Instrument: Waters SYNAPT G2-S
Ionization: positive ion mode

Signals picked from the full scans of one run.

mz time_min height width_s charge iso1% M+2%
171.149 0.63 1.3e3 20 - - -
161.981 0.63 9.0e2 29 - - -
317.084 0.85 9.4e2 17 - - -
231.097 0.85 7.5e2 17 - - -
259.079 0.85 6.5e2 17 - - -
196.060 0.85 5.6e2 33 - - -
302.086 0.91 1.4e3 17 - - -
223.938 0.91 1.3e3 20 - - -
157.013 0.91 1.2e3 15 - - -
145.966 0.91 9.4e2 15 - - -
242.982 0.91 9.2e2 20 - - -
101.977 0.91 7.6e2 20 - - -
177.958 0.91 7.2e2 43 - - -
298.056 0.91 5.8e2 36 - - -
129.971 0.91 4.0e2 28 - - -
136.014 0.99 1.3e3 20 - - -
311.072 0.99 1.2e3 12 - - -
250.960 0.99 1.2e3 28 - - -
199.082 0.99 1.1e3 28 - - -
122.026 0.99 1.1e3 20 - - -
173.962 0.99 1.0e3 23 - - -
187.108 0.99 8.2e2 20 - - -
186.992 0.99 7.0e2 15 - - -
208.061 0.99 4.6e2 20 - - -
212.054 1.04 1.7e3 20 - - -
194.081 1.04 1.5e3 16 - - -
201.073 1.04 1.4e3 12 - - -
197.005 1.04 1.3e3 16 - - -
218.048 1.04 1.1e3 25 - - -
227.138 1.04 1.0e3 15 - - -
261.094 1.04 1.0e3 28 - - -
131.951 1.04 6.4e2 28 - - -
144.992 1.04 3.6e2 35 - - -
168.981 1.10 1.4e3 28 - - -
274.103 1.10 1.3e3 20 - - -
116.071 1.10 1.2e3 45 - - -
288.143 1.10 8.1e2 23 - - -
110.009 1.10 4.0e2 32 - - -
253.066 1.10 3.9e2 28 - - -
164.107 1.18 1.7e3 16 - - -
186.054 1.18 1.1e3 28 - - -
229.031 1.18 1.0e3 32 - - -
284.074 1.18 8.3e2 23 - - -
354.129 1.18 7.8e2 16 - - -
110.976 1.18 6.1e2 25 - - -
222.112 1.18 4.8e2 28 - - -
185.092 1.24 1.7e3 21 - - -
303.072 1.24 1.6e3 20 - - -
384.188 1.24 1.6e3 36 - - -
169.134 1.24 1.4e3 25 - - -
210.075 1.24 1.3e3 21 - - -
418.133 1.24 1.2e3 20 - - -
222.077 1.24 1.0e3 35 - - -
347.033 1.24 9.4e2 12 - - -
164.986 1.24 8.0e2 40 - - -
242.101 1.24 7.1e2 33 - - -
207.074 1.24 5.3e2 23 - - -
232.986 1.24 4.7e2 48 - - -
230.102 1.32 1.6e3 25 - - -
182.997 1.32 1.3e3 13 - - -
269.111 1.32 1.1e3 20 - - -
112.956 1.32 6.3e2 36 - - -
281.074 1.32 6.3e2 21 - - -
215.972 1.32 5.4e2 16 - - -
164.930 1.32 3.0e2 25 - - -
167.032 1.38 9.7e2 28 - - -
136.049 1.38 6.0e2 28 - - -
154.061 1.38 5.5e2 23 - - -
181.933 1.38 5.4e2 28 - - -
268.910 1.46 1.6e3 36 - - -
132.044 1.46 1.5e3 12 - - -
192.949 1.46 8.0e2 33 - - -
218.928 1.46 6.6e2 20 - - -
167.917 1.46 6.2e2 28 - - -
190.046 1.46 5.6e2 28 - - -
114.971 1.46 4.2e2 40 - - -
153.912 1.46 4.1e2 25 - - -
166.960 1.46 4.0e2 28 - - -
182.044 1.51 1.8e3 16 - - -
172.975 1.51 3.1e2 28 - - -
156.041 1.57 1.5e3 12 - - -
155.082 1.57 1.5e3 23 - - -
169.063 1.57 1.2e3 33 - - -
100.957 1.57 5.0e2 36 - - -
165.040 1.57 3.7e2 28 - - -
190.933 1.65 1.7e3 40 - - -
139.988 1.65 1.1e3 36 - - -
130.967 1.65 8.8e2 20 - - -
244.061 1.79 1.6e3 41 - - -
168.102 1.79 1.6e3 29 - - -
394.111 1.85 1.7e3 24 - - -
270.077 1.85 1.7e3 21 - - -
412.123 1.85 1.6e3 25 - - -
438.136 1.93 1.8e3 37 - - -
241.119 1.93 1.7e3 24 - - -
264.123 1.93 1.6e3 46 - - -
156.077 1.93 1.5e3 29 - - -
286.072 1.93 1.4e3 51 - - -
410.144 1.93 1.3e3 29 - - -
421.110 1.99 1.8e3 45 - - -
247.058 1.99 1.8e3 37 - - -
209.042 1.99 1.6e3 37 - - -
294.133 1.99 1.4e3 24 - - -
278.138 1.99 1.3e3 21 - - -
306.136 2.05 1.8e3 66 - - -
427.121 2.05 1.8e3 41 - - -
161.060 2.05 1.7e3 66 - - -
205.048 2.05 1.6e3 53 - - -
269.099 2.05 1.4e3 49 - - -
145.102 2.05 1.4e3 58 - - -
156.102 2.13 1.6e3 21 - - -
214.087 2.13 1.5e3 34 - - -
469.204 2.13 1.3e3 58 - - -
275.090 2.13 1.3e3 51 - - -
119.086 2.19 1.7e3 49 - - -
251.126 2.19 1.5e3 58 - - -
189.091 2.19 1.1e3 66 - - -
419.095 2.33 1.8e3 78 - - -
137.096 2.33 1.6e3 17 - - -
279.093 2.33 1.3e3 53 - - -
477.135 2.33 1.2e3 37 - - -
305.100 2.33 1.1e3 42 - - -
449.105 2.41 1.5e3 24 - - -
283.152 2.41 1.4e3 37 - - -
249.146 2.41 1.4e3 37 - - -
245.080 2.47 1.2e3 44 - - -
191.107 2.53 1.7e3 58 - - -
261.074 2.53 1.5e3 41 - - -
167.107 2.53 1.2e3 58 - - -
405.118 2.53 1.0e3 66 - - -
235.132 2.53 9.3e2 24 - - -
371.130 2.61 1.6e3 37 - - -
453.173 2.61 8.1e2 41 - - -
217.086 2.61 7.9e2 29 - - -
433.110 2.67 1.6e3 46 - - -
395.131 2.67 1.5e3 58 - - -
330.135 2.67 1.3e3 32 - - -
145.065 2.67 1.2e3 20 - - -
354.134 2.67 1.1e3 25 - - -
337.162 2.67 8.4e2 45 - - -
201.164 2.67 8.1e2 37 - - -
301.072 2.67 8.0e2 65 - - -
161.132 2.67 5.9e2 37 - - -
421.146 2.75 9.9e2 24 - - -
317.154 2.75 7.6e2 42 - - -
226.085 2.81 1.3e3 37 - - -
250.110 2.81 9.2e2 24 - - -
195.034 2.89 1.3e3 25 - - -
175.148 2.89 9.3e2 29 - - -
252.123 2.89 9.0e2 25 - - -
123.044 2.95 6.2e2 45 - - -
151.112 2.95 5.3e2 100 - - -
391.139 2.95 4.8e2 24 - - -
413.265 3.01 1.7e3 81 - - -
351.105 3.01 1.4e3 37 - - -
469.167 3.01 1.3e3 37 - - -
253.142 3.01 8.2e2 74 - - -
502.169 3.01 8.0e2 32 - - -
441.139 3.01 7.4e2 24 - - -
138.055 3.01 4.6e2 29 - - -
475.122 3.09 1.4e3 25 - - -
331.230 3.09 1.4e3 45 - - -
243.119 3.09 8.0e2 25 - - -
449.177 3.15 1.7e3 25 - - -
159.117 3.15 1.4e3 17 - - -
147.117 3.15 1.3e3 21 - - -
465.175 3.15 1.1e3 28 - - -
217.105 3.15 1.0e3 149 - - -
136.932 3.15 9.7e2 186 - - -
195.066 3.15 9.2e2 20 - - -
353.121 3.15 8.9e2 28 - - -
205.122 3.15 7.7e2 29 - - -
175.112 3.15 7.0e2 42 - - -
170.996 3.15 5.0e2 70 - - -
505.129 3.15 4.8e2 17 - - -
115.040 3.15 3.2e2 53 - - -
471.218 3.23 1.5e3 61 - - -
454.210 3.23 8.0e2 42 - - -
288.126 3.23 7.7e2 77 - - -
293.101 3.23 5.3e2 40 - - -
229.141 3.29 1.6e3 28 - - -
305.186 3.29 1.3e3 12 - - -
301.077 3.29 4.6e2 32 - - -
150.915 3.29 4.1e2 48 - - -
233.153 3.29 3.7e2 32 - - -
314.139 3.37 9.6e2 12 - - -
287.148 3.37 8.8e2 32 - - -
231.063 3.37 8.7e2 20 - - -
267.157 3.37 7.1e2 37 - - -
236.168 3.37 5.8e2 48 - - -
408.132 3.37 3.9e2 32 - - -
354.132 3.37 2.9e2 24 - - -
277.143 3.42 5.3e2 24 - - -
271.096 3.42 4.8e2 35 - - -
313.162 3.42 3.9e2 28 - - -
116.976 3.42 3.6e2 45 - - -
112.967 3.42 3.3e2 15 - - -
447.126 3.48 7.7e2 57 - - -
279.121 3.48 7.3e2 32 - - -
110.976 3.48 6.6e2 52 - - -
167.107 3.48 4.7e2 35 - - -
401.141 3.56 1.5e3 17 - - -
271.151 3.56 1.2e3 33 - - -
431.133 3.56 5.4e2 15 - - -
325.056 3.56 3.7e2 32 - - -
231.101 3.62 1.6e3 21 - - -
477.136 3.62 1.6e3 33 - - -
203.107 3.62 1.4e3 20 - - -
153.055 3.62 8.5e2 21 - - -
471.222 3.62 6.7e2 20 - - -
215.125 3.62 5.2e2 28 - - -
290.858 3.62 3.6e2 24 - - -
199.181 3.70 1.5e3 17 - - -
263.089 3.76 1.6e3 20 - - -
413.269 3.76 1.2e3 33 - - -
241.054 3.76 6.7e2 25 - - -
225.123 3.76 6.2e2 52 - - -
431.125 3.84 1.5e3 12 - - -
423.126 3.84 1.2e3 20 - - -
153.021 3.84 6.0e2 37 - - -
399.162 3.90 1.7e3 37 - - -
138.991 3.90 5.1e2 73 - - -
475.120 3.95 1.5e3 28 - - -
385.125 3.95 1.4e3 28 - - -
180.102 3.95 8.5e2 50 - - -
123.043 3.95 4.8e2 20 - - -
455.187 4.09 1.1e3 60 - - -
523.253 4.09 8.1e2 32 - - -
219.066 4.09 3.3e2 41 - - -
279.157 4.09 3.0e2 73 - - -
219.138 4.17 1.8e3 40 - - -
129.069 4.17 1.8e3 28 - - -
123.080 4.17 1.8e3 17 - - -
147.117 4.17 1.8e3 21 - - -
415.142 4.17 1.8e3 25 - - -
128.062 4.17 1.7e3 28 - - -
119.086 4.17 1.6e3 25 - - -
133.102 4.17 1.6e3 17 - - -
131.086 4.17 1.5e3 20 - - -
179.064 4.17 1.4e3 25 - - -
205.122 4.17 1.3e3 28 - - -
109.102 4.17 1.3e3 21 - - -
309.132 4.17 1.1e3 20 - - -
154.966 4.17 1.1e3 52 - - -
115.055 4.17 1.0e3 17 - - -
157.101 4.17 1.0e3 32 - - -
141.070 4.17 1.0e3 24 - - -
189.128 4.17 9.6e2 20 - - -
117.070 4.17 9.1e2 40 - - -
337.161 4.17 6.3e2 45 - - -
161.132 4.17 6.1e2 37 - - -
113.940 4.17 6.0e2 128 - - -
145.064 4.17 5.4e2 28 - - -
121.065 4.17 4.7e2 32 - - -
291.118 4.17 4.2e2 52 - - -
237.148 4.17 4.2e2 37 - - -
261.108 4.23 1.6e3 17 - - -
132.081 4.23 1.4e3 33 - - -
209.115 4.23 1.3e3 24 - - -
220.110 4.23 3.7e2 108 - - -
445.137 4.31 1.3e3 20 - - -
387.160 4.31 8.6e2 28 - - -
195.137 4.31 8.1e2 25 - - -
179.991 4.31 5.1e2 141 - - -
239.957 4.31 4.5e2 96 - - -
140.069 4.37 1.7e3 85 - - -
271.205 4.37 1.6e3 12 - - -
453.209 4.37 1.3e3 28 - - -
163.076 4.37 1.0e3 25 - - -
243.062 4.37 7.3e2 37 - - -
149.132 4.37 5.1e2 20 - - -
233.153 4.37 5.0e2 37 - - -
217.122 4.37 3.9e2 28 - - -
460.102 4.37 3.9e2 28 - - -
273.108 4.37 3.9e2 45 - - -
407.167 4.43 1.3e3 20 - - -
253.142 4.43 1.3e3 20 - - -
445.148 4.43 1.2e3 45 - - -
175.112 4.43 1.1e3 33 - - -
124.956 4.43 5.2e2 129 - - -
289.106 4.51 7.0e2 68 - - -
110.009 4.51 6.2e2 108 - - -
225.081 4.51 5.4e2 33 - - -
150.915 4.51 4.6e2 84 - - -
192.929 4.51 3.3e2 40 - - -
216.941 4.51 3.3e2 84 - - -
288.921 4.51 3.2e2 73 - - -
100.510 4.51 2.8e2 28 - - -
521.200 4.56 1.1e3 28 - - -
184.885 4.56 5.4e2 61 - - -
486.233 4.56 5.0e2 33 - - -
210.113 4.56 4.8e2 28 - - -
215.125 4.56 3.4e2 23 - - -
229.140 4.64 1.7e3 16 - - -
151.923 4.64 1.5e3 153 - - -
269.911 4.64 1.2e3 45 - - -
158.962 4.64 1.0e3 190 - - -
237.936 4.64 4.0e2 79 - - -
187.127 4.64 3.6e2 88 - - -
325.054 4.64 2.2e2 36 - - -
192.949 4.70 1.7e3 89 - - -
379.099 4.70 1.7e3 28 - - -
218.928 4.70 1.6e3 118 - - -
457.203 4.70 1.1e3 28 - - -
309.082 4.70 6.3e2 68 - - -
318.227 4.70 5.5e2 25 - - -
357.841 4.70 4.2e2 79 - - -
487.119 4.70 1.7e2 33 - - -
165.091 4.78 1.7e3 25 - - -
308.184 4.78 1.2e3 12 - - -
370.221 4.78 1.1e3 16 - - -
214.918 4.78 1.1e3 73 - - -
184.886 4.78 6.3e2 64 - - -
166.959 4.78 4.9e2 161 - - -
135.993 4.78 4.3e2 76 - - -
158.003 4.78 3.6e2 76 - - -
221.116 4.78 2.7e2 16 - - -
167.918 4.84 1.8e3 169 - - -
180.102 4.84 1.6e3 36 - - -
153.019 4.84 1.0e3 31 - - -
177.055 4.84 9.6e2 25 - - -
144.993 4.84 5.7e2 96 - - -
223.907 4.84 5.2e2 97 - - -
232.985 4.84 3.7e2 36 - - -
261.130 4.84 2.8e2 20 - - -
209.117 4.89 1.7e3 20 - - -
298.049 4.89 1.6e3 12 - - -
289.103 4.89 1.2e3 12 - - -
383.131 4.89 1.0e3 33 - - -
102.013 4.89 9.4e2 206 - - -
203.070 4.89 9.0e2 20 - - -
270.908 4.89 5.6e2 101 - - -
247.891 4.89 4.7e2 113 - - -
134.943 4.89 3.7e2 89 - - -
401.179 4.89 2.7e2 28 - - -
127.976 4.89 2.0e2 25 - - -
195.066 4.97 1.8e3 25 - - -
130.967 4.97 1.2e3 161 - - -
309.937 4.97 1.2e3 89 1 25 -
138.965 4.97 8.2e2 146 - - -
196.912 4.97 5.4e2 116 - - -
207.985 4.97 4.5e2 81 - - -
219.897 4.97 3.5e2 28 - - -
173.931 4.97 2.6e2 33 - - -
193.930 4.97 2.4e2 25 - - -
133.912 4.97 2.4e2 53 - - -
236.939 5.03 1.6e3 93 - - -
429.171 5.03 1.6e3 20 - - -
279.864 5.03 5.6e2 84 - - -
209.944 5.03 5.3e2 48 - - -
227.884 5.03 4.9e2 149 - - -
149.907 5.03 4.3e2 144 - - -
188.938 5.03 4.0e2 84 - - -
307.860 5.03 3.1e2 68 - - -
177.902 5.03 3.0e2 53 - - -
389.814 5.03 3.0e2 64 - - -
221.153 5.03 2.5e2 44 - - -
144.983 5.03 2.2e2 48 - - -
250.900 5.11 1.5e3 105 - - -
407.131 5.11 1.1e3 40 - - -
114.971 5.11 8.0e2 101 - - -
290.859 5.11 7.1e2 44 - - -
251.900 5.11 6.8e2 28 - - -
201.887 5.11 3.7e2 76 - - -
191.071 5.11 2.8e2 44 - - -
117.935 5.17 9.7e2 181 - - -
141.959 5.17 9.5e2 126 - - -
149.060 5.17 6.6e2 35 - - -
193.129 5.17 3.8e2 40 - - -
303.075 5.17 3.0e2 28 - - -
195.088 5.17 2.9e2 79 - - -
421.108 5.17 2.6e2 28 - - -
152.922 5.17 1.7e2 23 - - -
425.141 5.25 1.2e3 15 - - -
175.076 5.25 6.2e2 16 - - -
245.076 5.25 5.8e2 41 - - -
332.001 5.25 4.0e2 31 - - -
179.070 5.25 2.2e2 28 - - -
104.010 5.25 1.8e2 44 - - -
308.185 5.30 1.7e3 20 - - -
227.127 5.30 1.6e3 12 - - -
223.095 5.30 1.5e3 16 - - -
133.065 5.30 1.3e3 28 - - -
254.024 5.30 1.2e3 20 - - -
163.076 5.30 1.1e3 25 - - -
245.080 5.30 1.1e3 31 - - -
142.967 5.30 9.9e2 129 - - -
193.916 5.30 4.5e2 69 - - -
231.101 5.30 3.7e2 48 - - -
273.108 5.30 3.0e2 31 - - -
234.943 5.30 2.1e2 28 - - -
409.146 5.36 1.5e3 33 - - -
156.891 5.36 7.1e2 133 - - -
331.209 5.36 6.8e2 16 - - -
115.055 5.36 6.6e2 20 - - -
131.951 5.36 6.4e2 161 - - -
197.909 5.36 3.8e2 32 - - -
196.096 5.36 3.5e2 28 - - -
177.958 5.36 2.8e2 36 - - -
345.178 5.44 1.5e3 28 - - -
